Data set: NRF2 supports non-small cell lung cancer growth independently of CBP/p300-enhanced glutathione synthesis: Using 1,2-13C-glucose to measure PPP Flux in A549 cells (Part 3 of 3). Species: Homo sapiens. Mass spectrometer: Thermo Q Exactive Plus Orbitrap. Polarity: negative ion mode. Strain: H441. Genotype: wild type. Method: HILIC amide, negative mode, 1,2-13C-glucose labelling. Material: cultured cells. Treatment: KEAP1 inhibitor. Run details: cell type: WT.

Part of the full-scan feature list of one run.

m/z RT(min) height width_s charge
134.046 0.52 2.0e6 2 -
401.078 0.52 1.4e6 45 1
123.055 0.52 3.6e5 61 -
61.017 0.53 5.0e6 1 -
119.034 0.53 4.2e5 9 -
134.046 0.55 1.8e6 2 -
119.016 0.55 8.8e5 7 -
116.933 0.55 3.4e5 6 -
248.847 0.55 3.3e5 8 -
65.013 0.56 2.8e6 4 -
134.046 0.57 2.0e6 8 -
135.970 0.58 9.2e5 7 -
117.928 0.58 8.9e5 5 -
119.016 0.58 8.9e5 3 -
61.017 0.59 4.9e6 2 -
135.970 0.62 8.8e5 3 -
65.013 0.63 2.2e6 3 -
119.016 0.64 8.2e5 3 -
116.933 0.65 3.2e5 5 -
155.001 0.66 2.2e6 20 -
135.970 0.66 8.5e5 5 -
119.034 0.66 3.7e5 8 -
117.928 0.67 8.9e5 4 -
65.013 0.68 2.8e6 5 -
61.017 0.69 5.0e6 1 -
305.082 0.69 6.7e5 3 1
249.101 0.69 3.8e5 10 -
119.016 0.70 8.9e5 3 -
121.028 0.71 7.1e5 35 -
61.017 0.73 5.1e6 3 -
121.028 0.73 8.0e5 2 1
347.545 0.73 3.1e5 32 -
134.046 0.74 1.9e6 18 -
213.055 0.74 6.3e5 3 1
82.953 0.75 1.0e6 6 -
117.928 0.75 8.8e5 6 -
135.970 0.75 7.7e5 3 -
98.024 0.75 5.4e5 2 -
119.016 0.76 8.5e5 5 -
347.044 0.76 6.8e5 41 -
248.960 0.76 5.9e5 171 -
146.965 0.76 4.8e6 21 -
249.103 0.76 3.1e5 3 -
65.013 0.77 2.2e6 3 -
135.970 0.78 8.4e5 1 -
232.924 0.78 5.4e5 41 -
248.846 0.79 3.6e5 8 -
167.931 0.79 3.1e5 41 -
61.017 0.79 5.1e6 4 1
119.034 0.79 3.9e5 3 -
465.304 0.81 2.5e6 2 1
473.283 0.82 3.9e5 3 1
98.948 0.83 3.6e5 3 -
570.260 0.83 2.9e5 3 1
65.013 0.84 1.9e6 2 -
87.002 0.84 1.2e6 1 -
293.180 0.84 4.4e5 3 1
127.000 0.84 8.1e5 3 -
265.148 0.85 1.7e6 3 1
253.083 0.85 1.1e6 3 -
339.200 0.85 4.9e5 3 1
365.140 0.85 3.7e5 2 1
325.184 0.85 1.4e6 3 1
134.894 0.86 8.0e5 2 -
86.006 0.86 3.5e5 4 -
87.002 0.86 1.6e6 2 -
212.979 0.86 2.5e6 60 -
311.169 0.86 1.9e6 3 1
297.153 0.87 1.0e6 3 1
209.085 0.87 5.7e5 4 1
187.006 0.87 4.1e5 4 -
248.847 0.87 3.1e5 6 -
172.991 0.89 1.1e6 4 -
65.013 0.89 2.7e6 8 -
182.009 0.90 6.7e5 3 1
136.891 0.90 6.8e5 2 -
135.970 0.91 3.8e6 4 -
134.894 0.91 2.3e6 2 -
215.001 0.91 1.5e6 4 1
194.905 0.91 4.4e6 3 -
272.883 0.91 5.5e5 3 -
695.313 0.91 3.7e5 2 1
367.358 0.91 3.3e5 3 1
251.096 0.92 2.3e6 2 1
208.934 0.92 1.4e6 3 -
195.905 0.92 6.4e5 3 -
210.931 0.92 5.7e5 3 -
599.501 0.92 3.3e6 2 1
572.482 0.92 2.4e6 2 1
82.953 0.92 1.4e6 6 -
601.508 0.92 9.8e5 2 1
596.526 0.92 9.6e5 2 1
603.514 0.92 8.4e5 2 1
318.905 0.92 7.5e5 3 -
447.134 0.92 6.6e5 3 1
576.496 0.92 5.8e5 2 1
605.521 0.92 5.8e5 2 1
316.908 0.92 5.7e5 3 -
94.979 0.92 5.6e5 59 -
255.069 0.92 5.5e5 2 -
341.179 0.92 5.2e5 3 1
124.990 0.92 4.9e5 3 -
371.104 0.92 4.7e5 2 -
235.953 0.92 3.9e5 4 -
303.013 0.92 3.6e5 3 -
304.065 0.92 3.6e5 2 -
607.527 0.92 3.1e5 2 1
117.927 0.93 2.5e6 3 1
241.054 0.93 1.3e6 2 1
747.519 0.93 1.1e6 2 1
158.938 0.93 1.1e6 2 -
327.164 0.93 1.1e6 2 1
213.963 0.93 9.1e5 2 -
751.532 0.93 8.2e5 2 1
313.148 0.93 7.3e5 2 1
249.970 0.93 5.4e5 169 -
119.034 0.93 5.3e5 12 -
582.511 0.93 5.3e5 2 1
84.950 0.93 5.1e5 3 -
144.991 0.93 4.7e5 3 -
398.104 0.93 3.3e5 2 -
348.042 0.93 3.0e5 3 -
311.096 0.93 2.9e5 2 -
99.925 0.93 2.9e5 2 -
165.018 0.93 1.8e6 3 1
162.902 0.93 1.2e6 3 -
92.994 0.93 5.6e5 4 -
311.296 0.93 4.4e5 5 1
575.485 0.93 4.3e5 2 -
95.951 0.93 4.2e5 3 -
297.080 0.93 3.2e5 2 -
116.933 0.93 3.2e6 1 -
172.957 0.93 2.2e6 3 -
227.038 0.93 2.0e6 2 1
114.933 0.93 1.1e6 3 -
425.124 0.93 9.0e5 3 1
164.899 0.93 8.3e5 3 -
398.124 0.93 7.6e5 3 1
118.926 0.93 6.6e5 3 -
154.946 0.93 5.1e5 2 -
571.470 0.93 4.4e5 2 -
185.154 0.93 4.1e5 61 -
369.097 0.93 4.0e5 3 -
320.902 0.93 3.7e5 3 -
119.946 0.93 3.1e5 3 -
146.965 0.94 4.2e6 3 -
119.016 0.94 1.0e6 24 -
148.905 0.94 6.9e5 1 -
365.267 0.94 3.6e5 3 -
197.962 0.94 3.4e5 2 -
421.155 0.94 3.2e5 2 -
250.981 0.94 3.0e5 3 -
167.931 0.94 2.9e5 4 -
123.901 0.94 3.8e6 6 -
146.907 0.94 1.5e6 7 -
127.896 0.94 5.4e5 7 -
228.033 0.94 3.4e5 3 -
269.131 0.95 1.9e6 3 1
125.899 0.95 1.4e6 6 -
132.867 0.95 4.6e5 8 -
68.994 0.95 4.4e5 4 -
154.993 0.95 4.0e5 53 -
237.839 0.95 3.6e5 3 -
176.997 0.95 3.5e5 6 -
126.904 0.95 3.0e6 4 -
214.832 0.95 2.2e6 3 -
346.872 0.95 1.0e6 3 -
216.830 0.95 9.7e5 3 -
281.249 0.95 6.5e5 6 -
269.249 0.95 5.7e5 16 1
212.834 0.96 2.1e6 3 -
348.870 0.96 6.8e5 4 -
426.839 0.96 6.7e5 4 -
303.765 0.96 6.4e5 2 -
437.802 0.96 5.9e5 3 -
105.954 0.96 4.8e5 5 -
235.841 0.96 4.8e5 3 -
305.763 0.96 4.7e5 2 -
301.767 0.96 4.6e5 2 -
223.798 0.96 3.1e5 3 -
299.142 0.96 3.0e5 2 -
147.945 0.96 1.8e6 5 -
374.245 0.96 1.7e6 2 1
103.955 0.96 9.8e5 4 -
434.266 0.96 7.9e5 2 1
428.837 0.96 6.1e5 3 -
438.807 0.96 4.0e5 4 -
158.060 0.97 1.2e6 2 -
149.944 0.97 8.7e5 5 -
306.769 0.97 6.9e5 3 -
435.804 0.97 6.3e5 3 -
292.802 0.97 5.6e5 3 -
420.251 0.97 5.2e5 2 1
337.236 0.97 3.9e5 2 1
351.221 0.97 3.7e5 3 -
296.798 0.97 3.3e5 3 -
304.770 0.97 7.6e5 3 -
129.055 0.97 5.1e5 46 -
297.280 0.97 2.9e5 117 -
223.028 0.98 3.5e6 2 1
